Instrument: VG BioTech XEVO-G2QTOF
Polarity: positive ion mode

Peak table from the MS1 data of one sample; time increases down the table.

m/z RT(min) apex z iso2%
113.019 9.19 1.6e2 - -
163.040 9.19 1.3e2 - -
182.982 9.20 1.3e2 - -
141.983 9.20 1.7e2 - -
297.243 9.23 1.6e2 - -
110.018 9.23 2.6e2 - -
223.987 9.23 2.0e2 - -
156.990 9.23 1.5e2 - -
130.048 9.24 1.6e2 - -
478.287 9.24 1.4e2 - -
113.016 9.24 3.3e2 - -
281.246 9.24 2.0e2 - -
142.124 9.24 1.9e2 - -
140.995 9.24 1.6e2 - -
167.995 9.24 1.6e2 - -
188.955 9.26 2.1e2 - -
142.121 9.26 1.7e2 - -
297.239 9.26 1.3e2 - -
91.501 9.26 1.7e2 - -
195.992 9.26 1.4e2 - -
132.531 9.26 1.3e2 - -
186.981 9.26 2.9e2 - -
131.533 9.26 2.0e2 - -
110.020 9.27 1.9e2 - -
182.960 9.27 1.9e2 - -
255.231 9.27 1.4e2 - -
147.931 9.27 1.3e2 - -
151.035 9.28 1.5e2 - -
101.070 9.28 1.2e2 - -
182.961 9.29 1.3e2 - -
148.064 9.29 1.2e2 - -
223.986 9.29 1.3e2 - -
478.295 9.30 2.2e2 - -
284.909 9.30 1.4e2 - -
184.976 9.30 1.3e2 - -
223.991 9.30 1.6e2 - -
153.129 9.31 1.2e2 - -
91.506 9.31 1.4e2 - -
190.957 9.31 1.4e2 - -
92.003 9.32 1.3e2 - -
148.061 9.33 1.6e2 - -
182.965 9.34 1.6e2 - -
227.202 9.34 1.2e2 - -
142.989 9.34 1.2e2 - -
281.248 9.34 2.2e2 - -
186.987 9.34 1.5e2 - -
171.151 9.34 1.2e2 - -
142.123 9.35 1.3e2 - -
255.230 9.36 2.2e2 - -
267.172 9.36 1.5e2 - -
326.388 9.36 1.2e2 - -
91.503 9.36 2.0e2 - -
109.524 9.36 1.2e2 - -
110.018 9.37 1.9e2 - -
158.987 9.37 1.5e2 - -
147.932 9.37 1.2e2 - -
163.040 9.37 1.1e2 - -
130.050 9.38 2.7e2 - -
281.251 9.38 1.7e2 - -
279.228 9.38 1.5e2 - -
111.522 9.38 3.7e2 - -
142.121 9.40 2.2e2 - -
188.957 9.40 1.4e2 - -
223.988 9.42 2.2e2 - -
182.983 9.42 1.8e2 - -
141.984 9.42 2.0e2 - -
186.988 9.42 1.7e2 - -
186.979 9.42 2.6e2 - -
190.958 9.42 1.6e2 - -
279.233 9.43 2.1e2 - -
94.045 9.43 1.5e2 - -
110.021 9.43 2.6e2 - -
195.994 9.43 1.8e2 - -
188.980 9.43 1.1e2 - -
156.990 9.44 2.0e2 - -
148.061 9.44 1.4e2 - -
251.138 9.44 1.4e2 - -
139.992 9.44 2.3e2 - -
140.996 9.44 2.0e2 - -
182.964 9.44 1.2e2 - -
151.034 9.45 1.6e2 - -
112.519 9.46 2.5e2 - -
131.532 9.46 1.8e2 - -
90.502 9.46 1.6e2 - -
109.521 9.46 1.4e2 - -
279.236 9.47 1.4e2 - -
163.040 9.47 1.7e2 - -
90.511 9.48 2.0e2 - -
281.247 9.48 2.0e2 - -
195.993 9.48 1.7e2 - -
147.930 9.48 1.6e2 - -
142.990 9.48 1.2e2 - -
110.021 9.49 2.1e2 - -
284.910 9.49 1.1e2 - -
186.982 9.49 3.0e2 - -
190.955 9.49 1.4e2 - -
158.960 9.50 3.3e2 - -
112.517 9.50 2.6e2 - -
113.016 9.51 2.8e2 - -
353.214 9.51 1.4e2 - -
149.929 9.51 1.4e2 - -
381.077 9.52 1.2e2 - -
255.232 9.53 2.5e2 - -
142.992 9.53 1.2e2 - -
225.173 9.53 1.2e2 - -
255.237 9.54 1.4e2 - -
227.198 9.54 1.3e2 - -
297.236 9.55 1.2e2 - -
140.994 9.55 2.6e2 - -
160.980 9.58 1.6e2 - -
190.957 9.58 1.9e2 - -
110.020 9.58 1.7e2 - -
151.035 9.58 1.4e2 - -
91.503 9.58 1.9e2 - -
147.931 9.59 1.7e2 - -
131.531 9.59 1.3e2 - -
354.408 9.59 3.1e2 - -
279.226 9.59 1.7e2 - -
131.536 9.59 1.5e2 - -
171.151 9.59 1.3e2 - -
141.980 9.59 1.2e2 - -
182.957 9.59 1.2e2 - -
148.059 9.60 1.6e2 - -
91.507 9.60 1.3e2 - -
255.231 9.61 3.0e2 - -
149.928 9.61 1.8e2 - -
283.263 9.61 1.6e2 - -
112.521 9.61 2.3e2 - -
190.959 9.61 1.4e2 - -
188.960 9.61 1.1e2 - -
110.018 9.62 1.9e2 - -
142.990 9.62 1.2e2 - -
188.955 9.62 1.1e2 - -
91.506 9.62 1.3e2 - -
284.910 9.63 1.9e2 - -
223.991 9.63 2.5e2 - -
255.236 9.63 2.1e2 - -
149.934 9.63 1.3e2 - -
141.983 9.63 2.0e2 - -
223.986 9.64 1.9e2 - -
110.020 9.65 2.9e2 - -
94.047 9.65 1.8e2 - -
171.146 9.65 1.2e2 - -
281.243 9.65 1.4e2 - -
354.405 9.65 2.3e2 - -
142.122 9.65 1.8e2 - -
241.217 9.65 1.1e2 - -
131.535 9.66 1.4e2 - -
91.505 9.67 2.3e2 - -
186.979 9.67 2.1e2 - -
148.062 9.67 1.7e2 - -
140.996 9.67 2.4e2 - -
130.048 9.67 2.4e2 - -
153.127 9.67 1.6e2 - -
255.226 9.67 2.9e2 - -
353.205 9.67 1.7e2 - -
256.913 9.68 1.3e2 - -
176.091 9.68 1.4e2 - -
101.070 9.69 1.3e2 - -
648.213 9.69 1.2e2 - -
178.991 9.69 1.4e2 - -
283.268 9.69 1.4e2 - -
190.954 9.70 1.7e2 - -
279.237 9.70 1.4e2 - -
147.931 9.70 1.4e2 - -
149.929 9.70 1.3e2 - -
158.960 9.71 1.9e2 - -
255.232 9.71 3.6e2 - -
160.982 9.71 1.8e2 - -
186.956 9.71 1.1e2 - -
182.962 9.71 1.8e2 - -
297.241 9.72 2.0e2 - -
223.985 9.72 2.0e2 - -
281.244 9.73 2.0e2 - -
101.071 9.75 1.7e2 - -
163.036 9.75 1.4e2 - -
156.989 9.75 1.3e2 - -
130.053 9.75 1.1e2 - -
186.983 9.75 2.2e2 - -
284.910 9.75 1.4e2 - -
148.061 9.76 1.5e2 - -
131.531 9.76 2.3e2 - -
94.046 9.77 1.7e2 - -
153.125 9.77 1.2e2 - -
158.960 9.77 1.6e2 - -
149.931 9.77 1.2e2 - -
454.289 9.77 1.9e2 - -
141.984 9.78 2.4e2 - -
281.252 9.78 1.9e2 - -
147.076 9.78 1.2e2 - -
279.231 9.79 2.3e2 - -
147.933 9.79 1.3e2 - -
335.208 9.79 1.3e2 - -
149.934 9.79 1.8e2 - -
454.292 9.80 1.8e2 1 -
158.962 9.80 1.6e2 - -
227.201 9.80 1.1e2 - -
131.533 9.80 2.6e2 - -
156.992 9.80 1.9e2 - -
142.122 9.81 1.9e2 - -
165.982 9.81 1.4e2 - -
114.015 9.81 1.1e2 - -
140.994 9.81 2.0e2 - -
91.505 9.82 2.2e2 - -
223.996 9.82 1.4e2 - -
163.037 9.82 1.7e2 - -
190.957 9.82 1.6e2 - -
255.232 9.83 3.4e2 - -
94.045 9.83 1.5e2 - -
90.511 9.83 1.2e2 - -
143.957 9.83 1.5e2 - -
283.263 9.83 1.5e2 - -
153.132 9.84 1.2e2 - -
148.059 9.84 1.1e2 - -
142.124 9.85 1.9e2 - -
281.238 9.85 1.8e2 - -
297.246 9.85 1.6e2 - -
141.984 9.85 1.4e2 - -
160.982 9.85 1.6e2 - -
147.930 9.85 1.3e2 - -
130.051 9.86 2.7e2 - -
281.249 9.86 2.5e2 - -
284.913 9.86 2.2e2 - -
186.979 9.86 2.6e2 - -
283.256 9.86 1.2e2 - -
182.963 9.87 1.3e2 - -
297.240 9.87 1.2e2 - -
158.959 9.87 1.6e2 - -
141.981 9.87 1.4e2 - -
163.041 9.87 1.7e2 - -
255.229 9.88 3.3e2 - -
158.963 9.88 1.7e2 - -
522.356 9.88 1.6e2 - -
112.519 9.88 3.4e2 - -
279.228 9.89 1.7e2 - -
142.125 9.89 1.6e2 - -
165.981 9.89 1.5e2 - -
185.988 9.89 1.2e2 - -
114.016 9.89 1.1e2 - -
255.235 9.89 2.9e2 - -
91.503 9.89 2.8e2 - -
113.016 9.92 2.9e2 - -
279.241 9.93 1.5e2 - -
188.957 9.94 1.7e2 - -
281.241 9.94 1.6e2 - -
449.108 9.94 1.6e2 - -
279.232 9.95 2.3e2 - -
223.987 9.95 1.9e2 - -
182.959 9.95 1.5e2 - -
255.232 9.96 2.5e2 - -
148.062 9.96 1.5e2 - -
141.984 9.96 1.6e2 - -
251.142 9.96 1.5e2 - -
186.979 9.97 3.1e2 - -
190.958 9.97 1.4e2 - -
223.990 9.97 2.4e2 - -
283.271 9.97 1.2e2 - -
156.992 9.97 2.6e2 - -
91.499 9.97 1.3e2 - -
281.246 9.98 2.1e2 - -
142.991 9.98 1.4e2 - -
140.993 9.98 2.4e2 - -
176.091 9.98 1.2e2 - -
182.959 9.99 1.6e2 - -
158.962 9.99 1.4e2 - -
188.957 9.99 1.3e2 - -
142.119 9.99 1.7e2 - -
113.018 10.00 2.7e2 - -
279.235 10.00 1.8e2 - -
112.519 10.00 3.2e2 - -
149.932 10.01 1.8e2 - -
101.067 10.01 1.2e2 - -
114.015 10.01 1.2e2 - -
142.122 10.01 2.7e2 - -
182.983 10.02 1.5e2 - -
163.042 10.02 1.4e2 - -
153.958 10.02 1.2e2 - -
301.139 10.02 1.4e2 - -
317.108 10.02 1.3e2 - -
283.266 10.02 1.9e2 - -
176.094 10.03 1.7e2 - -
182.962 10.03 1.6e2 - -
223.984 10.03 1.5e2 - -
149.931 10.03 2.0e2 - -
141.983 10.04 3.0e2 - -
284.913 10.04 2.2e2 - -
109.521 10.04 1.3e2 - -
165.983 10.04 1.2e2 - -
132.532 10.04 1.2e2 - -
99.512 10.05 1.2e2 - -
158.987 10.06 1.2e2 - -
85.077 10.06 1.1e2 - -
131.533 10.06 2.8e2 - -
279.155 10.07 2.0e2 - -
317.107 10.07 1.5e2 - -
195.994 10.07 1.3e2 - -
153.134 10.07 1.2e2 - -
113.017 10.10 3.0e2 - -
101.070 10.10 1.2e2 - -
205.084 10.10 1.4e2 - -
279.229 10.11 1.4e2 - -
282.911 10.11 1.2e2 - -
317.116 10.11 1.9e2 - -
284.269 10.11 1.5e2 - -
132.531 10.11 1.3e2 - -
163.037 10.11 1.3e2 - -
139.992 10.11 2.0e2 - -
90.510 10.12 1.5e2 - -
297.246 10.12 1.4e2 - -
188.955 10.12 1.2e2 - -
160.986 10.12 1.4e2 - -
281.249 10.12 1.4e2 - -
110.020 10.13 3.4e2 - -
165.982 10.13 2.3e2 - -
91.504 10.13 1.9e2 - -
140.995 10.13 2.2e2 - -
223.984 10.14 3.1e2 - -
94.044 10.14 2.0e2 - -
151.034 10.14 1.6e2 - -
223.991 10.14 3.6e2 - -
130.049 10.15 3.5e2 - -
149.027 10.15 2.9e2 - -
112.517 10.15 2.0e2 - -
141.986 10.15 1.8e2 - -
114.019 10.15 1.7e2 - -
188.958 10.15 1.5e2 - -
142.119 10.15 1.3e2 - -
184.979 10.15 2.0e2 - -
171.149 10.15 1.5e2 - -
281.244 10.15 1.3e2 - -
381.081 10.15 1.2e2 - -
160.097 10.15 1.2e2 - -
190.959 10.15 1.2e2 - -
149.931 10.16 1.7e2 - -
284.917 10.16 1.4e2 - -
143.961 10.16 1.4e2 - -
148.060 10.16 1.2e2 - -
156.990 10.16 1.9e2 - -
128.108 10.17 1.5e2 - -
279.227 10.17 1.4e2 - -
153.128 10.17 1.3e2 - -
113.020 10.19 2.2e2 - -
284.905 10.19 1.2e2 - -
256.917 10.19 1.2e2 - -
128.105 10.19 1.1e2 - -
223.987 10.19 3.7e2 - -
335.199 10.19 1.2e2 - -
132.532 10.19 1.2e2 - -
112.518 10.20 3.0e2 - -
142.124 10.20 2.7e2 - -
195.989 10.20 1.4e2 - -
153.956 10.20 1.2e2 - -
158.117 10.21 2.0e2 - -
186.985 10.21 2.2e2 - -
130.050 10.21 2.5e2 - -
142.120 10.21 1.5e2 - -
153.133 10.21 1.4e2 - -
163.036 10.22 1.3e2 - -
186.981 10.22 3.0e2 - -
284.910 10.22 2.6e2 - -
91.503 10.22 2.4e2 - -
267.265 10.22 1.3e2 - -
148.060 10.23 1.8e2 - -
321.217 10.23 1.4e2 - -
156.992 10.23 2.0e2 - -
182.962 10.23 1.7e2 - -
190.954 10.23 1.2e2 - -
130.054 10.24 1.9e2 - -
149.928 10.24 1.1e2 - -
109.521 10.24 1.3e2 - -
151.035 10.24 1.2e2 - -
163.039 10.27 1.9e2 - -
156.987 10.27 1.6e2 - -
130.049 10.28 2.5e2 - -
94.045 10.28 2.1e2 - -
255.235 10.28 1.2e2 - -
131.535 10.28 2.3e2 - -
158.962 10.29 1.4e2 - -
195.994 10.29 1.3e2 - -
91.503 10.29 2.9e2 - -
132.530 10.29 1.4e2 - -
163.042 10.30 2.0e2 - -
284.272 10.30 2.0e2 - -
268.084 10.31 1.5e2 - -
91.507 10.31 1.4e2 - -
151.032 10.31 1.2e2 - -
284.265 10.31 2.1e2 - -
153.127 10.31 1.2e2 - -
113.016 10.32 2.9e2 - -
284.913 10.32 1.9e2 - -
255.238 10.32 1.2e2 - -
99.513 10.33 1.1e2 - -
160.095 10.33 1.2e2 - -
176.087 10.34 1.5e2 - -
111.524 10.35 3.6e2 - -
131.533 10.35 2.6e2 - -
149.927 10.35 1.8e2 - -
111.518 10.35 3.5e2 - -
141.981 10.35 1.9e2 - -
147.073 10.35 1.4e2 - -
